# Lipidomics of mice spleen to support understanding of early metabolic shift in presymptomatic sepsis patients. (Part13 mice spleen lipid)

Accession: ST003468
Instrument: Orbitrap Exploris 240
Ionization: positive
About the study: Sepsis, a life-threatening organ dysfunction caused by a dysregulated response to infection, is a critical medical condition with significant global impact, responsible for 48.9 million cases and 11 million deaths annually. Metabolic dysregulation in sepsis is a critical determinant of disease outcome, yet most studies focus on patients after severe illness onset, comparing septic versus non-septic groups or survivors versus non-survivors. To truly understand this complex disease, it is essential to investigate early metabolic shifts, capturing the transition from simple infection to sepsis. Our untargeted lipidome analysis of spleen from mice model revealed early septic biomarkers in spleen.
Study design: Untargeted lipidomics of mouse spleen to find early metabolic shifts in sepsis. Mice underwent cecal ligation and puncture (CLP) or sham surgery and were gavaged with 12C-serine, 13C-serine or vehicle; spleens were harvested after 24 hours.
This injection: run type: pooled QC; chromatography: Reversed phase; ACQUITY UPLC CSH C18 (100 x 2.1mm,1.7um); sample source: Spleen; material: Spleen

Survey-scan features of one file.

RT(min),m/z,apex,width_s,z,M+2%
9.41,760.238,3.7e6,11,1,62
9.41,700.527,3.0e6,10,1,-
9.41,890.280,9.4e5,9,-,-
9.42,798.542,2.6e6,10,1,-
9.42,726.542,2.2e6,11,1,-
9.42,1133.202,1.2e6,18,-,-
9.42,966.317,6.0e5,16,-,-
9.42,1146.215,5.5e5,9,-,-
9.43,706.574,1.4e6,10,1,-
9.43,891.282,8.8e5,7,-,-
9.43,757.621,8.6e5,11,-,-
9.43,1151.301,4.9e5,7,-,-
9.44,778.571,5.5e5,8,-,-
9.45,1108.168,3.5e6,10,-,-
9.45,844.536,1.3e6,10,-,-
9.45,850.555,5.8e5,11,-,-
9.46,985.238,1.4e6,16,1,62
9.46,1149.307,7.0e5,8,-,-
9.47,891.212,5.2e6,13,1,66
9.48,1107.169,5.6e6,10,-,-
9.48,1160.233,2.7e6,9,1,95
9.48,818.198,2.6e6,9,-,-
9.48,820.196,2.2e6,9,-,-
9.48,1109.169,1.7e6,10,1,19
9.48,760.512,1.6e6,9,-,-
9.48,845.540,5.8e5,9,-,-
9.48,878.282,5.4e5,9,-,-
9.50,860.329,4.9e6,10,1,62
9.50,839.210,2.0e6,10,1,-
9.50,821.175,1.7e6,9,-,-
9.50,1074.288,1.7e6,9,1,66
9.50,984.239,1.5e6,15,-,-
9.50,934.202,1.3e6,10,-,-
9.50,745.193,8.3e5,10,-,-
9.50,1148.304,7.1e5,8,-,-
9.50,818.639,6.4e5,9,-,-
9.50,1150.302,6.0e5,8,-,-
9.50,225.043,5.9e5,9,-,-
9.50,894.281,5.5e5,6,-,-
9.51,741.194,7.1e6,8,1,52
9.51,864.266,5.2e6,8,1,62
9.51,968.294,3.1e6,10,1,-
9.51,802.162,3.0e6,11,-,-
9.51,949.178,1.8e6,10,1,37
9.51,845.291,1.5e6,10,-,-
9.51,971.296,1.4e6,10,1,-
9.51,429.089,1.2e6,8,-,-
9.51,878.340,1.2e6,9,-,-
9.51,987.308,1.1e6,9,-,-
9.51,911.222,9.6e5,15,-,-
9.51,268.978,9.4e5,10,-,-
9.51,281.051,9.0e5,8,-,-
9.51,908.240,8.6e5,14,-,-
9.51,833.673,7.9e5,12,1,-
9.51,1063.215,7.5e5,12,-,-
9.51,399.770,6.0e5,12,-,-
9.51,373.098,5.6e5,12,-,-
9.51,805.255,5.5e5,4,-,-
9.52,299.062,2.9e6,10,1,20
9.52,803.162,2.8e6,10,1,27
9.52,909.230,1.2e6,10,-,-
9.52,820.147,8.8e5,5,-,-
9.52,415.037,7.9e5,9,-,-
9.52,446.121,6.5e5,10,-,-
9.52,205.072,6.4e5,8,-,-
9.52,803.255,6.2e5,10,-,-
9.52,1062.213,5.4e5,4,-,-
9.53,203.086,2.3e6,10,-,-
9.53,931.197,2.3e6,10,-,-
9.53,359.028,2.0e6,10,1,-
9.53,947.179,1.8e6,11,-,-
9.53,948.178,1.8e6,10,-,-
9.53,841.207,1.5e6,8,-,-
9.53,503.107,1.2e6,8,1,-
9.53,445.120,1.2e6,12,-,-
9.53,204.573,1.1e6,8,-,-
9.53,820.408,1.1e6,9,-,-
9.53,864.319,8.7e5,9,-,-
9.53,822.174,8.6e5,8,-,-
9.53,758.222,7.4e5,9,-,-
9.53,204.567,6.8e5,8,-,-
9.53,825.231,6.4e5,7,-,-
9.53,204.817,6.2e5,8,-,-
9.53,308.026,6.0e5,11,-,-
9.53,205.067,4.9e5,9,-,-
9.54,984.311,6.6e6,10,-,-
9.54,983.312,6.1e6,12,-,-
9.54,875.343,5.0e6,10,1,46
9.54,820.359,2.4e6,9,1,-
9.54,355.070,2.2e6,8,1,17
9.54,859.306,1.5e6,9,-,-
9.54,804.260,8.9e5,6,-,-
9.54,844.295,8.1e5,3,-,-
9.54,912.220,7.9e5,16,-,-
9.54,204.823,7.0e5,9,-,-
9.54,935.201,6.3e5,8,-,-
9.54,870.294,5.5e5,8,-,-
9.54,1064.213,5.2e5,12,-,-
9.54,431.085,4.7e5,8,-,-
9.55,931.253,1.6e6,10,1,-
